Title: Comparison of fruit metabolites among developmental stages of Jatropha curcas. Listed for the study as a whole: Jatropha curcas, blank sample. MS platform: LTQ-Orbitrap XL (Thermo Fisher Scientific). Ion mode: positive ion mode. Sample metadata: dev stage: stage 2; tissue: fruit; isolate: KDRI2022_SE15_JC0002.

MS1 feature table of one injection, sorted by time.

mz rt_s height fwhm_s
102.091 597 2.6e6 7
256.129 600 1.1e6 11
103.112 602 9.7e5 11
102.091 608 3.0e6 13
158.003 608 1.5e6 15
102.091 612 2.9e6 11
121.122 612 2.6e6 24
145.050 614 1.6e6 32
332.134 614 7.6e5 13
103.112 623 9.5e5 26
102.091 625 3.0e6 24
307.083 634 1.0e7 15
121.122 634 2.5e6 22
308.081 634 8.9e5 15
613.159 634 8.8e5 13
158.003 636 1.5e6 41
121.122 640 2.7e6 26
103.112 643 9.1e5 11
102.091 651 3.0e6 8
103.112 651 1.0e6 21
121.122 653 2.6e6 12
102.091 655 3.0e6 21
102.091 659 2.5e6 14
113.035 659 1.8e6 12
145.049 659 1.5e6 12
113.035 665 2.0e6 30
158.003 665 1.4e6 34
121.122 666 2.6e6 30
103.112 670 8.6e5 12
810.414 672 3.0e6 174
102.091 672 3.0e6 24
609.280 672 2.2e6 335
132.102 678 1.0e6 12
103.112 682 8.6e5 12
102.091 684 2.8e6 26
121.122 684 2.4e6 12
132.102 686 4.1e6 10
145.049 692 1.1e6 13
103.112 692 7.5e5 111
113.034 694 3.0e6 7
221.092 694 8.7e5 13
245.077 697 9.4e6 10
132.102 697 8.2e6 14
489.146 697 1.2e6 7
113.035 701 5.5e6 7
132.102 703 1.4e7 9
182.081 712 3.2e6 11
219.134 717 7.2e5 11
145.050 719 1.4e6 18
193.131 719 9.3e5 9
102.091 721 2.8e6 13
348.070 723 1.7e6 7
182.081 726 7.5e6 9
158.003 726 1.3e6 27
304.187 728 8.7e5 7
132.102 730 2.4e7 14
132.102 732 2.9e7 7
176.092 732 2.3e6 16
132.102 733 2.9e7 7
102.091 733 2.1e6 7
315.071 733 7.6e5 10
121.122 735 1.5e6 15
145.050 737 2.7e6 8
202.144 737 1.7e6 8
158.003 738 1.3e6 25
145.050 740 2.8e6 17
202.144 742 2.1e6 7
268.104 743 6.4e7 9
269.101 743 1.1e6 9
136.061 743 7.7e5 9
145.050 747 1.0e6 21
102.091 749 2.8e6 9
102.091 756 2.9e6 14
527.061 760 9.0e5 20
152.057 760 8.7e5 7
284.099 763 7.1e6 11
682.182 763 3.5e6 20
333.081 765 6.4e6 20
102.091 765 2.9e6 14
325.113 765 1.8e6 14
665.156 765 1.5e6 16
495.134 765 1.3e6 14
171.029 765 9.7e5 20
350.108 767 7.7e6 24
102.091 768 3.1e6 9
286.092 770 1.1e6 9
403.045 770 7.6e5 26
476.097 772 1.7e6 10
261.144 774 8.6e5 8
102.091 776 2.8e6 10
256.118 776 1.4e6 10
102.091 782 2.8e6 13
121.122 782 1.3e6 19
810.414 786 2.5e6 341
189.123 788 9.7e5 9
121.122 789 1.2e6 8
102.091 791 2.8e6 10
315.071 793 6.7e6 12
333.081 793 2.9e6 14
682.182 793 9.6e5 10
